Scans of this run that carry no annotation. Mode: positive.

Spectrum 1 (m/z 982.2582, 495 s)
982.2582[100]
979.0804[1]
519.1555[3]
519.1284[1]
445.1351[2]
445.1200[9]
429.0893[11]
371.1039[15]
355.0985[1]
355.0706[17]
341.0182[7]
297.0768[2]
281.0486[6]
266.9987[2]
248.9920[1]

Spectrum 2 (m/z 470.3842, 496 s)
470.3815[100]
452.2065[4]
349.8947[6]
88.1132[17]
80.9475[1]

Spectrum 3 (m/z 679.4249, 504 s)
679.4271[100]
623.3648[39]
581.5570[9]
581.5298[7]
580.5349[6]
567.3297[2]
567.3035[18]
511.2440[61]
455.1787[27]
57.0760[1]

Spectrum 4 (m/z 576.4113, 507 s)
576.4078[100]
559.3806[17]
102.1295[2]

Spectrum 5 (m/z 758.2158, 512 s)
758.2216[100]
503.1072[11]
475.0046[1]
429.0890[7]
415.0370[5]
369.1204[1]
355.0712[4]
341.0179[7]
326.9638[2]
281.0509[14]
266.9993[1]
221.0841[2]
207.0330[2]
147.0643[2]

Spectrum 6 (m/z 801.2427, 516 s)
801.2415[100]
59.0619[11]

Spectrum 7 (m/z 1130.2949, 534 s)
1130.2950[100]
519.1396[2]
503.1108[2]
445.1192[11]
429.0880[9]
415.0355[1]
371.1024[17]
355.0695[13]
341.0192[5]
297.0806[1]
281.0514[3]
267.0005[1]
223.0638[1]

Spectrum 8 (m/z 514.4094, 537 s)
514.4106[100]
413.2779[2]
413.2593[4]
88.1125[23]

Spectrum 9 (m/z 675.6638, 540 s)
675.6626[22]
658.6429[2]
640.6286[100]
360.3515[24]

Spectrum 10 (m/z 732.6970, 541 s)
732.7003[100]
715.6301[2]
715.5900[11]
715.5667[2]
715.5301[5]
672.5189[1]
647.5573[2]
630.5425[1]
547.3357[17]
503.2954[1]
463.3230[2]
463.2968[1]
445.2900[2]
373.2780[5]
371.2300[2]
353.2175[1]
253.2804[1]
211.0258[2]
193.0155[2]
177.1129[2]
133.0857[2]
120.9949[4]
89.0630[2]
88.1132[14]

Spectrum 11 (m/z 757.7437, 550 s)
757.7435[100]
697.5920[42]
696.6050[1]
696.5781[2]
637.5306[1]
417.3128[2]
416.3135[1]
398.2957[2]
338.2448[12]
337.2404[17]
100.1126[22]
83.0875[1]

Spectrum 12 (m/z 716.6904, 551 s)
716.6913[100]
681.5182[1]
681.4806[1]
609.2602[1]
445.1971[1]
356.9630[1]
59.0631[20]

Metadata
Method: QTOF positive mode
Run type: standard
Material: lipid standards
Study: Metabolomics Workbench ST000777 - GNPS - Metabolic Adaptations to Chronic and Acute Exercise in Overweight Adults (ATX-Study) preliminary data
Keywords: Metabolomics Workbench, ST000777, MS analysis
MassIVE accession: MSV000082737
